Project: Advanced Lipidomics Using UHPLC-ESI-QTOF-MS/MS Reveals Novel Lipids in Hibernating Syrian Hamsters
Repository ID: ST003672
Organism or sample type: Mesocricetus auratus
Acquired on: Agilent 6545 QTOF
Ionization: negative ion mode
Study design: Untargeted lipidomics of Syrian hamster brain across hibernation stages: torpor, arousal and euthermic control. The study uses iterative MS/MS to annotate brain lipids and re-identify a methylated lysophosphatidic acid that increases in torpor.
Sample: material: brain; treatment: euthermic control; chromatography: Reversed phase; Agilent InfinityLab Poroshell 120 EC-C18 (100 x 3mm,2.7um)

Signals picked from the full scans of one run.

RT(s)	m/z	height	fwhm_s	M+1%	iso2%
563	776.550	7.8e2	9	-	-
563	998.573	9.0e2	18	58	-
563	847.794	7.2e2	10	-	-
564	744.553	1.6e3	14	55	-
564	772.527	1.4e3	8	61	-
564	916.569	1.3e3	15	64	-
564	904.575	7.8e2	17	-	-
564	621.473	5.3e3	24	-	-
564	690.507	1.8e3	9	-	-
564	925.591	1.1e3	17	-	-
564	508.355	8.7e2	37	-	-
565	774.543	3.2e3	12	-	-
565	1660.170	2.9e3	11	93	55
565	822.570	1.7e3	16	-	-
565	523.330	7.3e2	56	-	-
565	984.602	3.0e3	17	-	-
565	858.548	1.4e3	18	-	-
565	1066.605	1.2e3	19	-	-
566	691.510	7.8e2	9	-	-
567	751.546	1.5e3	9	33	-
567	903.594	2.0e3	16	-	-
567	1147.605	1.1e3	19	43	-
568	755.483	2.7e3	17	51	15
568	837.486	1.1e3	19	-	-
568	849.544	9.6e2	10	-	-
568	882.546	9.4e2	18	-	-
568	768.544	2.3e3	9	-	-
568	922.575	2.0e3	17	51	-
568	878.546	8.6e2	22	-	-
568	985.600	8.5e2	16	-	-
569	859.468	2.1e3	19	49	-
569	724.527	5.4e3	23	-	-
569	848.541	1.7e3	9	-	-
570	1146.602	1.9e3	19	-	-
570	876.549	1.8e3	18	-	-
570	941.471	1.2e3	10	47	-
570	1004.578	1.1e3	8	51	35
570	958.551	8.5e2	18	-	-
571	815.563	1.7e3	36	-	-
572	761.531	2.0e3	11	44	-
573	1551.118	1.8e3	7	50	25
573	760.527	4.2e3	9	-	-
573	814.559	3.1e3	35	-	-
573	1632.116	8.0e2	9	104	57
574	983.017	2.0e3	3	-	-
574	1550.115	2.0e3	7	-	-
575	221.153	9.9e2	23	-	-
575	726.318	1.4e3	11	38	-
575	421.297	1.3e3	18	-	-
576	408.283	1.6e3	62	-	-
576	936.498	9.0e2	13	-	-
576	895.527	8.7e2	12	-	-
576	995.539	7.5e2	13	-	-
576	1605.069	2.4e3	7	-	-
576	970.532	1.0e3	13	56	-
576	981.541	9.1e2	15	-	-
576	849.500	8.2e2	11	-	-
576	562.311	7.6e2	12	-	-
577	1582.083	2.7e3	7	88	55
577	292.202	9.0e2	22	-	-
577	957.541	7.3e2	4	-	-
577	1036.547	4.8e3	11	-	-
577	898.536	4.3e3	11	49	-
577	897.539	1.5e3	12	-	-
577	912.532	1.3e3	14	-	-
577	876.530	1.2e3	13	45	-
577	297.279	1.0e3	4	-	-
577	1038.555	1.0e3	14	-	-
577	850.498	9.0e2	11	-	-
578	666.296	2.1e3	11	30	-
578	1118.550	1.9e3	14	-	-
578	848.497	1.7e3	12	-	-
578	780.575	1.4e3	10	-	-
578	1606.072	1.3e3	7	-	-
578	644.314	1.2e3	13	-	-
578	294.179	9.7e2	28	-	-
578	748.299	8.3e2	12	-	-
578	961.608	7.8e2	12	46	-
578	744.598	2.7e3	10	-	-
578	1604.065	2.6e3	7	-	-
578	888.518	1.7e3	10	55	-
578	894.524	1.2e3	13	-	-
578	994.536	9.7e2	13	-	-
579	875.523	2.5e3	12	-	-
579	584.293	1.5e3	11	-	-
579	804.619	1.1e3	8	49	-
579	913.536	8.5e2	13	-	-
579	157.122	7.7e2	20	-	-
579	910.492	7.5e2	24	-	-
579	1037.550	2.3e3	13	-	-
579	807.593	1.7e3	9	51	25
580	960.605	1.4e3	10	-	-
580	830.613	9.6e2	8	-	-
580	808.320	8.2e2	13	36	-
580	988.624	8.1e2	10	-	-
580	291.199	4.6e3	23	-	-
580	745.601	1.5e3	9	38	-
580	1119.553	1.0e3	15	45	-
580	781.578	9.5e2	7	-	-
580	1062.540	7.5e2	14	-	-
580	215.092	7.2e2	13	-	-
581	875.551	1.7e3	6	-	-
581	1090.611	1.4e3	13	-	-
581	305.214	3.7e3	19	20	-
581	399.269	2.1e3	253	20	-
581	987.624	1.9e3	9	-	-
582	410.279	2.7e3	64	-	-
582	1009.614	1.6e3	15	31	-
582	411.277	9.0e2	54	-	-
582	469.301	2.5e3	82	-	-
582	599.544	2.0e3	8	-	-
583	986.620	3.4e3	10	-	-
583	523.451	2.5e3	8	41	13
583	926.608	5.3e3	17	57	19
583	1008.610	2.6e3	15	-	-
583	736.527	1.4e3	9	42	-
583	681.530	8.8e2	24	57	-
583	1068.623	7.6e2	9	-	-
584	598.540	4.6e3	9	-	-
585	880.528	3.1e3	11	47	-
585	962.532	1.2e3	13	58	-
586	606.481	2.6e3	10	26	-
586	817.557	1.6e3	11	-	-
586	1091.615	8.3e2	15	-	-
587	895.605	9.7e2	5	-	-
587	1196.616	8.1e2	11	71	-
588	816.555	3.0e3	10	-	-
588	151.995	2.6e3	100	-	-
588	117.018	8.4e2	26	-	-
588	1032.611	4.2e3	11	59	27
588	1114.614	1.8e3	10	62	-
588	976.611	8.0e2	18	52	-
589	805.499	7.3e2	9	57	-
590	131.034	1.2e3	29	-	-
590	972.590	7.5e2	10	81	-
591	152.991	5.2e3	100	-	-
591	909.485	1.1e3	10	-	-
592	876.622	9.6e2	7	63	-
592	749.531	4.0e3	10	-	-
592	756.598	2.5e3	9	-	-
593	143.991	7.7e2	11	-	-
593	806.529	8.8e2	9	-	-
594	757.601	1.2e3	10	38	-
594	172.998	9.8e2	26	-	-
594	724.528	2.9e3	10	53	19
594	347.010	1.9e3	17	-	-
594	511.016	1.4e3	13	-	-
595	830.530	1.7e3	10	51	26
595	816.618	7.9e2	9	77	-
595	468.281	3.3e3	9	-	-
595	792.630	2.3e3	10	-	-
595	895.622	1.4e3	10	38	-
595	806.590	1.3e3	13	-	-
596	285.181	2.3e3	249	-	-
596	873.630	1.2e3	9	-	-
597	894.619	1.9e3	13	-	-
597	593.019	1.2e3	16	-	-
597	793.634	7.2e2	8	-	-
597	791.627	5.0e3	9	-	-
597	800.498	7.2e2	14	-	-
598	517.297	1.2e3	17	-	-
598	469.026	1.6e3	15	-	-
598	522.277	7.2e2	19	-	-
599	806.305	7.5e2	8	-	-
599	228.937	7.5e2	13	-	-
599	595.540	4.1e3	23	40	12
599	827.519	9.8e2	13	46	-
600	395.313	2.3e3	40	-	-
600	1070.549	1.5e3	11	59	-
600	642.299	8.2e2	11	45	-
600	906.544	5.4e3	12	49	16
601	988.547	2.4e3	11	55	19
601	773.577	1.1e3	12	-	-
601	724.302	8.0e2	10	48	-
601	102.974	8.8e2	18	-	-
602	471.334	1.6e3	237	-	-
602	823.560	4.0e3	9	-	-
602	698.571	7.9e2	11	-	-
603	664.281	1.5e3	17	31	-
603	889.537	8.7e2	4	48	-
603	1510.082	8.6e2	8	103	-
604	886.495	8.8e2	15	-	-
604	828.288	7.8e2	14	-	-
604	309.172	1.0e3	31	-	-
604	746.285	9.0e2	19	-	-
604	715.527	7.4e2	10	-	-
605	686.265	7.2e2	16	-	-
605	933.537	7.2e2	8	-	-
605	875.539	1.9e3	13	-	-
605	581.393	1.4e3	20	-	-
605	1014.551	1.1e3	15	37	-
605	1532.065	9.1e2	8	105	-
605	667.300	8.0e2	15	-	-
606	736.527	3.0e3	11	55	16
606	851.527	2.8e3	12	40	-
606	873.539	1.3e3	11	-	-
606	870.523	1.1e3	14	-	-
606	946.533	1.1e3	16	75	-
606	582.279	8.9e2	15	-	-
606	970.535	1.1e3	11	54	49
606	957.542	9.2e2	12	-	-
606	1052.539	7.2e2	18	62	-
607	613.515	2.6e3	12	-	-
607	1095.553	1.7e3	15	36	-
607	644.314	1.7e3	12	33	-
607	584.293	1.6e3	14	39	-
607	550.519	1.5e3	9	40	-
607	865.521	9.9e2	8	43	-
607	808.320	9.0e2	14	45	-
607	1012.547	5.2e3	14	-	-
607	293.175	3.9e3	83	-	-
607	1556.065	2.0e3	8	94	54
607	824.497	1.8e3	10	51	-
607	712.527	9.4e2	15	56	-
607	586.496	9.3e2	11	-	-
607	906.501	9.0e2	12	-	-
608	769.547	5.2e3	10	17	-
608	1534.081	2.1e3	8	112	45
608	912.498	1.1e3	15	-	-
608	776.551	1.1e3	14	-	-
608	933.522	8.2e2	6	50	-
608	1094.549	2.7e3	14	-	-
608	666.296	2.5e3	12	-	-
608	748.299	1.3e3	15	-	-
608	664.512	1.2e3	11	47	-
608	614.519	1.1e3	13	-	-
608	1038.542	1.0e3	15	-	-
608	876.541	7.6e2	15	-	-
609	277.183	5.4e3	21	-	-
609	874.536	3.9e3	13	-	-
609	956.539	2.0e3	13	-	-
609	864.519	1.5e3	13	-	-
609	1013.550	3.2e3	13	-	-
609	856.546	9.0e2	15	-	-
610	774.543	4.9e3	13	-	-
610	319.230	1.8e3	16	-	-
610	726.317	1.4e3	13	-	-
610	642.566	1.2e3	9	-	-
610	1176.551	1.0e3	16	-	-
611	970.625	4.9e3	10	55	27
611	904.618	2.3e3	11	56	-
611	121.029	1.3e3	25	-	-
611	1052.628	1.2e3	11	59	36
611	793.606	9.7e2	8	-	-
611	892.629	2.5e3	10	-	-
611	813.622	1.1e3	8	-	-
611	749.555	7.6e2	11	-	-
612	468.281	3.6e3	14	-	-
612	794.613	1.4e3	7	48	-
612	339.247	8.2e2	40	-	-
612	791.600	5.4e3	9	56	-
612	750.543	5.2e3	18	-	-
612	764.580	3.3e3	8	43	-
612	860.552	8.3e2	7	64	-
613	814.619	4.2e3	8	50	15
613	775.546	2.7e3	14	-	-
613	842.596	2.2e3	7	63	-
613	185.081	9.9e2	32	-	-
613	729.607	1.2e3	10	33	-
613	832.546	1.1e3	15	-	-
613	752.549	9.2e2	16	-	-
613	137.024	8.2e2	2	-	-
614	624.556	1.9e3	15	42	-
614	580.530	8.4e2	10	-	-
615	728.604	2.4e3	10	-	-
615	643.525	8.1e2	8	-	-
615	870.624	1.4e3	12	55	-
616	803.627	1.3e3	11	-	-
616	751.547	2.8e3	16	-	-
617	126.057	7.6e2	43	-	-
618	102.964	1.4e3	55	-	-
618	160.934	8.1e2	39	-	-
618	833.550	7.3e2	7	-	-
619	942.005	9.7e2	93	-	-
619	102.974	8.6e2	18	-	-
619	696.548	7.9e2	37	-	-
620	345.014	1.0e3	37	-	-
620	139.023	7.2e2	9	-	-
620	106.989	7.7e2	16	-	-
621	792.553	4.3e3	17	54	21
621	806.591	2.7e3	11	52	18
621	776.579	1.9e3	12	-	-
622	352.998	1.0e3	33	-	-
623	875.560	7.3e2	11	-	-
623	167.975	1.4e3	45	-	-
623	782.614	1.1e3	13	-	-
624	439.320	8.8e2	33	-	-
624	113.022	8.1e2	3	-	-
624	149.978	2.1e3	59	-	-
624	777.583	8.7e2	16	-	-
625	695.546	1.6e3	35	-	-
625	469.026	2.3e3	58	-	-
626	799.011	7.4e2	26	-	-
626	715.972	1.8e3	69	-	-
627	172.829	1.0e3	22	-	-
628	387.025	3.4e3	61	-	-
628	119.923	2.0e3	69	-	-
628	765.528	1.2e3	10	-	-
629	146.967	2.1e3	20	-	-
629	170.968	7.4e2	19	-	-
629	593.019	2.0e3	37	-	-
629	228.938	1.4e3	31	-	-
629	446.961	7.3e2	20	-	-
629	282.955	7.3e2	12	-	-
630	962.621	2.1e3	11	50	-
630	265.007	9.6e2	32	-	-
630	441.032	9.0e2	30	-	-
631	183.004	1.2e3	49	-	-
631	168.835	9.0e2	24	-	-
631	427.017	8.4e2	36	-	-
631	909.639	7.6e2	9	-	-
632	168.971	4.2e3	76	-	-
632	147.004	2.0e3	49	-	-
632	808.628	9.7e2	13	59	-
632	429.013	1.4e3	38	-	-
632	1006.008	1.3e3	31	-	-
632	116.972	1.3e3	34	-	-
632	120.039	1.2e3	88	-	-
632	988.635	9.6e2	11	-	-
633	143.991	1.5e3	29	-	-
633	800.624	1.4e3	12	61	-
633	511.016	2.4e3	38	-	-
633	908.638	2.3e3	11	-	-
635	806.573	8.8e2	10	-	-
635	907.636	5.8e3	10	-	-
635	182.970	1.4e3	30	-	-
635	551.011	1.1e3	33	-	-
635	170.832	1.1e3	27	-	-
636	410.407	1.1e3	32	-	-
636	120.923	9.9e2	4	-	-
637	347.010	2.7e3	48	-	-
637	174.953	7.5e2	49	-	-
637	471.001	8.6e2	24	-	-
638	409.404	2.9e3	40	-	-
639	636.556	3.3e3	12	49	-
639	305.022	2.4e3	63	-	-
639	802.595	1.2e3	13	77	-
639	134.894	7.2e2	21	-	-
639	102.974	9.6e2	31	-	-
639	996.611	7.8e2	16	53	-
640	832.606	5.1e3	14	50	-
640	639.530	1.2e3	12	44	-
641	941.003	4.7e3	105	-	-
641	914.610	1.5e3	14	65	-
641	779.599	1.3e3	12	-	-
641	158.938	9.2e2	42	-	-
642	540.267	8.2e2	10	-	-
642	1078.554	1.1e3	10	-	-
642	675.021	9.8e2	36	-	-
643	188.960	9.2e2	9	-	-
643	914.549	3.2e3	12	59	21
643	996.552	1.7e3	10	-	-
643	176.948	1.3e3	33	-	-
643	753.553	1.1e3	11	-	-
643	622.270	1.0e3	10	-	-
643	835.527	8.2e2	12	-	-
644	778.594	2.6e3	14	-	-
644	834.613	9.1e2	17	-	-
645	834.545	1.3e3	11	-	-
645	891.595	1.2e3	13	-	-
645	997.555	1.0e3	11	40	-
645	860.598	8.9e2	11	-	-
645	752.550	4.6e3	12	-	-
646	674.512	2.5e3	10	50	-
649	116.928	2.5e3	88	-	-
650	500.454	9.4e2	12	-	-
650	819.566	2.2e3	11	34	-
650	101.966	2.0e3	27	-	-
650	793.544	1.2e3	14	47	-
651	869.560	1.8e3	11	-	-
651	710.323	1.4e3	11	39	-
651	568.298	1.3e3	10	-	-
651	792.326	1.1e3	13	-	-
651	920.504	8.7e2	13	-	-
651	978.540	8.4e2	11	64	-
651	518.297	8.0e2	24	-	-
651	860.529	7.2e2	6	-	-
651	1020.552	3.7e3	11	56	-
651	791.543	2.5e3	13	-	-
651	841.582	1.9e3	10	-	-
651	628.320	1.4e3	10	34	-
651	964.543	1.3e3	10	-	-
651	832.504	1.0e3	12	-	-
651	878.528	8.5e2	12	60	-
652	818.564	4.0e3	12	-	-
652	882.541	2.5e3	10	49	-
652	499.451	2.4e3	10	-	-
652	1102.554	2.0e3	11	64	-
652	732.305	1.3e3	10	33	-
652	1184.556	1.0e3	11	64	-
652	1046.545	8.3e2	13	58	-
652	918.633	2.2e3	11	-	-
652	650.302	2.0e3	11	34	-
652	896.537	1.1e3	11	-	-
652	814.307	9.8e2	10	31	-
652	872.525	7.3e2	14	-	-
653	870.563	1.0e3	12	-	-
653	180.939	8.3e2	20	-	-
653	509.456	8.1e2	36	-	-
653	881.544	8.0e2	10	-	-
